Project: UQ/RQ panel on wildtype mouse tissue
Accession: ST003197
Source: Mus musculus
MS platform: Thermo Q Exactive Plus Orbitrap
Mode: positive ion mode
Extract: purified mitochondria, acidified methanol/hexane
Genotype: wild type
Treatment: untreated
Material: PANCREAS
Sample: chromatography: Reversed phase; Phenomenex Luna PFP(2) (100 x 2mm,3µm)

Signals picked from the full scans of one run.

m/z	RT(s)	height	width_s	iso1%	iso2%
748.596	239	5.8e5	14	39	11
760.358	239	2.6e5	8	-	-
759.611	239	2.6e5	8	-	-
734.297	239	2.2e5	13	-	-
776.599	239	2.1e5	9	-	-
793.564	239	1.4e5	74	-	-
900.740	240	1.8e6	13	58	16
926.758	240	5.4e5	13	63	23
758.589	240	5.4e5	9	-	-
839.630	240	4.2e5	9	-	-
874.726	240	3.5e5	15	61	-
732.565	240	2.9e5	14	-	-
816.649	240	2.7e5	12	-	-
734.781	240	1.7e5	12	-	-
860.626	240	1.5e5	6	-	-
752.555	240	1.3e5	23	-	-
952.779	240	1.3e5	12	64	-
862.639	240	1.2e5	12	-	-
818.610	240	1.1e5	12	-	-
809.600	243	1.4e5	10	-	-
634.453	245	1.7e5	13	-	-
678.479	245	1.5e5	23	43	-
628.195	246	5.7e5	2	62	43
648.388	247	4.3e5	2	44	-
676.415	247	1.4e5	2	-	-
672.524	248	1.6e5	15	49	-
620.437	248	1.6e5	32	44	16
708.488	248	1.3e5	22	-	-
716.553	248	1.2e5	15	-	-
628.499	250	2.1e5	11	35	-
627.474	250	2.0e5	4	-	-
934.568	250	1.6e5	6	59	-
631.363	250	1.5e5	4	39	-
856.516	250	1.1e5	9	59	-
642.510	251	1.3e5	10	-	-
722.519	251	1.2e5	6	-	-
641.367	252	2.9e5	36	-	-
632.396	254	1.6e6	2	43	-
615.369	254	1.2e6	2	42	10
660.422	254	5.5e5	2	-	-
702.215	255	6.0e5	3	-	-
703.216	255	4.4e5	2	72	33
608.395	255	2.5e5	2	-	-
706.522	255	1.3e5	12	48	-
962.632	256	2.2e5	4	63	22
603.456	256	1.8e5	13	38	-
685.393	257	2.6e5	31	-	-
729.419	257	1.8e5	36	-	-
614.624	257	1.8e5	25	-	-
603.966	257	1.2e5	14	56	-
661.508	257	2.8e5	11	74	-
632.485	257	2.5e5	12	78	-
690.527	258	3.3e5	10	-	-
822.625	258	1.2e5	2	55	-
682.455	259	4.3e5	2	-	-
748.568	260	3.1e5	9	81	-
691.029	260	2.4e5	10	65	-
656.510	260	1.2e5	6	55	-
677.483	260	1.2e5	2	-	-
719.548	260	3.2e5	9	90	-
629.498	260	1.3e5	3	65	-
695.444	261	6.7e5	2	-	-
712.468	261	6.2e5	2	-	-
777.589	261	2.9e5	7	80	-
740.496	261	2.7e5	2	-	-
717.421	261	1.2e5	4	-	-
679.450	262	4.9e6	2	47	12
696.474	262	2.3e6	2	48	-
724.506	262	1.1e6	2	48	-
776.234	262	5.3e5	3	72	58
806.608	262	2.4e5	7	80	-
835.626	263	1.7e5	7	84	-
710.452	266	2.6e5	3	59	-
647.423	267	2.8e6	2	46	-
726.484	267	4.2e5	2	-	-
623.385	267	2.3e5	4	40	22
703.410	267	2.1e5	2	-	-
649.405	268	1.6e6	2	45	11
694.461	268	4.3e5	2	46	-
722.498	268	1.5e5	3	-	-
671.382	268	1.2e5	2	-	-
666.428	269	2.1e5	3	43	-
850.254	270	3.8e5	3	80	75
639.383	270	3.0e5	2	39	-
846.659	270	2.6e5	4	-	-
624.586	270	1.8e5	5	57	-
803.602	270	1.1e5	3	-	-
888.637	271	5.1e5	4	55	22
672.541	271	2.6e5	5	49	-
712.468	271	2.3e5	3	57	-
806.660	271	2.1e5	2	-	-
860.611	271	1.6e5	3	-	-
824.654	271	1.4e5	4	-	-
861.618	271	1.4e5	4	67	53
817.635	271	1.4e5	5	-	-
694.630	271	1.2e5	3	-	-
695.443	271	1.1e5	4	-	-
632.533	271	1.1e5	3	-	-
710.571	271	1.1e5	2	-	-
658.539	271	2.0e6	2	50	59
